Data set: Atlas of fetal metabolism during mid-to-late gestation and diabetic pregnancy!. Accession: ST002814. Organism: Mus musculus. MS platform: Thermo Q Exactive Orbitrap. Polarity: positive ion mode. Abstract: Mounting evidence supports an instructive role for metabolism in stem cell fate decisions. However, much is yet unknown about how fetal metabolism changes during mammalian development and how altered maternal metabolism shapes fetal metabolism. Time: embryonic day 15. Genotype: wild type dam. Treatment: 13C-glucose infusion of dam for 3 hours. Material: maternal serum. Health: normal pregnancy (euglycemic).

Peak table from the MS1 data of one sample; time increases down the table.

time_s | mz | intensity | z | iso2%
216 | 212.1786 | 5.2e4 | - | -
216 | 259.0525 | 4.7e4 | - | -
216 | 182.1018 | 4.4e4 | - | -
216 | 252.1431 | 2.4e4 | - | -
216 | 182.0475 | 2.4e4 | - | -
216 | 482.1538 | 2.2e4 | - | -
216 | 151.0419 | 1.5e4 | - | -
219 | 114.0793 | 3.0e5 | - | -
219 | 328.1375 | 8.9e4 | 1 | -
219 | 220.1444 | 8.2e4 | - | -
219 | 186.0754 | 7.7e4 | - | -
219 | 136.0614 | 5.5e4 | - | -
219 | 190.0139 | 5.0e4 | - | -
219 | 158.1093 | 2.9e4 | - | -
219 | 191.0770 | 2.2e4 | - | -
219 | 293.2572 | 2.2e4 | - | -
219 | 384.1774 | 2.1e4 | - | -
219 | 401.2458 | 1.9e4 | - | -
219 | 183.0412 | 1.6e4 | - | -
222 | 114.0992 | 2.5e5 | - | -
222 | 146.1171 | 1.7e5 | - | -
222 | 114.0694 | 1.5e5 | 1 | -
222 | 168.0318 | 1.2e5 | - | -
222 | 333.1754 | 7.8e4 | - | -
222 | 212.1039 | 7.1e4 | - | -
222 | 395.3364 | 6.2e4 | - | -
222 | 215.1383 | 4.6e4 | - | -
222 | 352.1963 | 3.7e4 | - | -
222 | 208.0632 | 3.2e4 | - | -
222 | 158.1228 | 3.0e4 | - | -
222 | 234.9816 | 2.9e4 | - | -
222 | 334.1576 | 2.3e4 | - | -
222 | 147.0841 | 1.7e4 | - | -
222 | 325.1420 | 1.5e4 | - | -
222 | 169.1330 | 1.5e4 | - | -
225 | 325.1525 | 3.7e5 | 1 | -
225 | 229.1538 | 3.2e5 | 1 | -
225 | 115.0631 | 2.8e5 | - | -
225 | 136.0477 | 1.2e5 | - | -
225 | 115.0864 | 5.9e4 | - | -
225 | 279.1302 | 5.9e4 | - | -
225 | 158.0639 | 5.5e4 | - | -
225 | 158.1103 | 4.1e4 | - | -
225 | 158.1116 | 4.0e4 | - | -
225 | 401.1002 | 1.7e4 | - | -
229 | 114.0797 | 3.0e5 | - | -
229 | 114.0702 | 1.8e5 | 1 | -
229 | 241.1537 | 1.7e5 | 1 | -
229 | 114.0626 | 1.5e5 | - | -
229 | 149.0803 | 1.3e5 | - | -
229 | 339.1396 | 1.2e5 | - | -
229 | 371.1577 | 8.1e4 | - | -
229 | 114.0606 | 7.4e4 | - | -
229 | 192.1047 | 3.9e4 | - | -
229 | 175.1072 | 3.4e4 | - | -
229 | 185.0572 | 3.1e4 | - | -
229 | 146.9798 | 2.9e4 | - | -
229 | 211.9956 | 2.5e4 | - | -
229 | 269.1484 | 2.0e4 | - | -
229 | 290.2677 | 2.0e4 | - | -
232 | 114.0980 | 2.8e5 | - | -
232 | 114.0526 | 2.2e5 | - | -
232 | 200.2365 | 1.7e5 | 1 | -
232 | 114.0709 | 1.7e5 | 1 | -
232 | 315.1571 | 1.2e5 | - | -
232 | 199.1559 | 1.1e5 | 2 | -
232 | 103.0541 | 1.1e5 | - | -
232 | 120.0654 | 8.6e4 | - | -
232 | 144.9817 | 6.1e4 | - | -
232 | 114.0724 | 5.6e4 | - | -
232 | 385.1951 | 4.9e4 | - | -
232 | 158.1239 | 4.5e4 | - | -
232 | 158.0933 | 4.3e4 | - | -
232 | 114.0482 | 4.1e4 | - | -
232 | 237.0861 | 4.1e4 | - | -
232 | 333.1099 | 3.9e4 | - | -
232 | 161.1280 | 3.9e4 | - | -
232 | 355.0917 | 3.6e4 | - | -
232 | 389.1688 | 3.0e4 | - | -
232 | 294.1104 | 2.9e4 | - | -
232 | 279.1439 | 2.8e4 | - | -
232 | 437.1678 | 2.6e4 | - | -
232 | 548.2938 | 2.4e4 | - | -
232 | 189.1480 | 2.2e4 | - | -
232 | 86.0716 | 2.0e4 | - | -
232 | 95.0605 | 2.0e4 | - | -
232 | 354.2833 | 1.9e4 | - | -
235 | 294.1534 | 3.1e5 | 1 | 12
235 | 143.1175 | 2.4e5 | - | -
235 | 114.0329 | 2.0e5 | - | -
235 | 300.1193 | 1.7e5 | - | -
235 | 214.1372 | 1.5e5 | - | -
235 | 188.0673 | 1.5e5 | - | -
235 | 149.0593 | 1.3e5 | - | -
235 | 346.1303 | 1.1e5 | 1 | -
235 | 212.0583 | 9.8e4 | - | -
235 | 114.0826 | 8.6e4 | - | -
235 | 131.0489 | 8.4e4 | - | -
235 | 118.0650 | 7.9e4 | - | -
235 | 544.1726 | 7.7e4 | 1 | -
